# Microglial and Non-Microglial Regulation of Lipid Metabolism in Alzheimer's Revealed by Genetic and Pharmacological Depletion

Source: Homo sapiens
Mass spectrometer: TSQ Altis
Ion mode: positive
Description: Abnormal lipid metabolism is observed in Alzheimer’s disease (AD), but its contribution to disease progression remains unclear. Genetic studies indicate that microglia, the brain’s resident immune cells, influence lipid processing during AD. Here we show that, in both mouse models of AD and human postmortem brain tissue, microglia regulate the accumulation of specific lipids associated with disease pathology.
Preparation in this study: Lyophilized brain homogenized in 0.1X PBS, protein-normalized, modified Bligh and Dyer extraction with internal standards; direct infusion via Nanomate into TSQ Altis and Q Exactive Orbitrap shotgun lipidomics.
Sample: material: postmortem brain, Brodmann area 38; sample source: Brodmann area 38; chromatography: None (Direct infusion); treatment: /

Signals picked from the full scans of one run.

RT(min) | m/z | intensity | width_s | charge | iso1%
5.66 | 824.0 | 2.7e5 | 6 | - | -
5.68 | 748.7 | 4.8e5 | 30 | - | -
5.68 | 673.0 | 4.1e5 | 22 | - | -
5.68 | 620.1 | 2.8e5 | 15 | - | -
5.69 | 687.0 | 3.4e5 | 17 | - | -
5.70 | 644.8 | 3.7e5 | 29 | - | -
5.70 | 746.2 | 3.3e5 | 4 | - | -
5.70 | 659.3 | 2.9e5 | 12 | - | -
5.70 | 718.1 | 2.8e5 | 34 | - | -
5.72 | 691.4 | 4.1e5 | 25 | - | -
5.72 | 675.8 | 3.6e5 | 14 | - | -
5.72 | 838.5 | 3.5e5 | 30 | - | -
5.72 | 647.0 | 3.4e5 | 7 | - | -
5.72 | 727.9 | 3.3e5 | 21 | - | -
5.72 | 903.6 | 3.2e5 | 18 | - | -
5.72 | 877.5 | 2.8e5 | 36 | - | -
5.73 | 654.6 | 5.2e5 | 31 | - | -
5.73 | 630.6 | 3.9e5 | 29 | - | -
5.73 | 637.2 | 3.4e5 | 34 | - | -
5.73 | 649.0 | 3.1e5 | 15 | - | -
5.73 | 666.9 | 3.0e5 | 8 | - | -
5.73 | 858.9 | 2.9e5 | 24 | 1 | 72
5.73 | 860.8 | 2.7e5 | 4 | - | -
5.74 | 988.6 | 2.7e5 | 9 | - | -
5.77 | 674.3 | 7.5e5 | 6 | - | -
5.77 | 607.0 | 4.0e5 | 14 | - | -
5.77 | 750.2 | 3.6e5 | 8 | - | -
5.77 | 699.3 | 3.4e5 | 13 | - | -
5.80 | 661.0 | 3.0e5 | 39 | - | -
5.80 | 611.2 | 3.0e5 | 17 | - | -
5.80 | 714.2 | 2.9e5 | 10 | - | -
5.81 | 625.4 | 5.2e5 | 18 | - | -
5.81 | 703.8 | 3.7e5 | 11 | - | -
5.81 | 651.0 | 3.5e5 | 16 | - | -
5.81 | 929.4 | 3.2e5 | 6 | - | -
5.82 | 750.7 | 4.8e5 | 17 | - | -
5.82 | 633.6 | 4.2e5 | 38 | - | -
5.82 | 633.2 | 4.0e5 | 14 | - | -
5.82 | 700.3 | 3.6e5 | 8 | - | -
5.82 | 637.6 | 3.2e5 | 13 | - | -
5.84 | 713.6 | 5.7e5 | 43 | - | -
5.84 | 749.1 | 4.6e5 | 12 | - | -
5.84 | 829.4 | 3.1e5 | 22 | - | -
5.84 | 720.7 | 3.1e5 | 52 | - | -
5.84 | 913.6 | 3.0e5 | 6 | - | -
5.84 | 858.6 | 2.8e5 | 23 | - | -
5.85 | 826.9 | 2.9e5 | 18 | - | -
5.86 | 670.4 | 6.5e5 | 4 | - | -
5.86 | 928.7 | 4.2e5 | 5 | - | -
5.86 | 622.5 | 3.9e5 | 24 | - | -
5.86 | 634.4 | 3.7e5 | 26 | - | -
5.86 | 618.7 | 3.6e5 | 13 | 1 | 61
5.86 | 650.0 | 3.4e5 | 41 | - | -
5.86 | 642.2 | 3.2e5 | 24 | - | -
5.86 | 877.7 | 2.9e5 | 48 | - | -
5.86 | 639.7 | 2.8e5 | 20 | - | -
5.88 | 724.0 | 6.6e5 | 9 | - | -
5.88 | 635.4 | 3.2e5 | 10 | - | -
5.88 | 603.9 | 3.0e5 | 10 | - | -
5.89 | 655.7 | 3.6e5 | 17 | - | -
5.89 | 691.7 | 3.5e5 | 6 | - | -
5.89 | 878.7 | 2.8e5 | 56 | - | -
5.91 | 677.0 | 4.3e5 | 10 | - | -
5.91 | 961.7 | 3.8e5 | 7 | - | -
5.91 | 605.6 | 3.2e5 | 17 | - | -
5.91 | 655.2 | 2.8e5 | 11 | - | -
5.91 | 614.3 | 2.7e5 | 9 | - | -
5.92 | 717.0 | 4.8e5 | 4 | - | -
5.92 | 607.3 | 4.7e5 | 28 | - | -
5.92 | 834.4 | 4.1e5 | 5 | - | -
5.92 | 914.8 | 3.4e5 | 22 | - | -
5.92 | 633.6 | 3.4e5 | 10 | - | -
5.92 | 632.8 | 2.7e5 | 13 | - | -
5.93 | 749.6 | 4.0e5 | 6 | - | -
5.93 | 645.2 | 3.8e5 | 13 | - | -
5.95 | 743.2 | 3.2e5 | 11 | - | -
5.95 | 616.1 | 2.7e5 | 17 | - | -
5.96 | 730.3 | 4.9e5 | 16 | 1 | 69
5.96 | 821.6 | 4.8e5 | 57 | - | -
5.96 | 603.4 | 3.9e5 | 19 | - | -
5.96 | 689.5 | 3.8e5 | 47 | - | -
5.96 | 894.7 | 3.6e5 | 14 | - | -
5.96 | 705.7 | 3.4e5 | 6 | - | -
5.96 | 896.9 | 3.3e5 | 5 | - | -
5.96 | 686.6 | 3.2e5 | 35 | - | -
5.96 | 660.6 | 3.0e5 | 11 | - | -
5.96 | 915.9 | 3.0e5 | 36 | - | -
5.96 | 823.9 | 3.0e5 | 31 | - | -
5.97 | 645.6 | 8.1e5 | 5 | - | -
5.97 | 670.4 | 3.8e5 | 12 | - | -
5.97 | 751.1 | 3.7e5 | 11 | - | -
5.97 | 699.6 | 3.4e5 | 9 | - | -
5.97 | 805.9 | 3.3e5 | 5 | - | -
5.97 | 718.4 | 3.2e5 | 20 | - | -
5.97 | 941.9 | 3.0e5 | 20 | - | -
5.97 | 825.5 | 2.8e5 | 16 | - | -
5.99 | 631.1 | 3.6e5 | 5 | - | -
5.99 | 743.5 | 3.5e5 | 52 | - | -
5.99 | 612.1 | 3.0e5 | 14 | - | -
5.99 | 947.9 | 2.9e5 | 33 | - | -
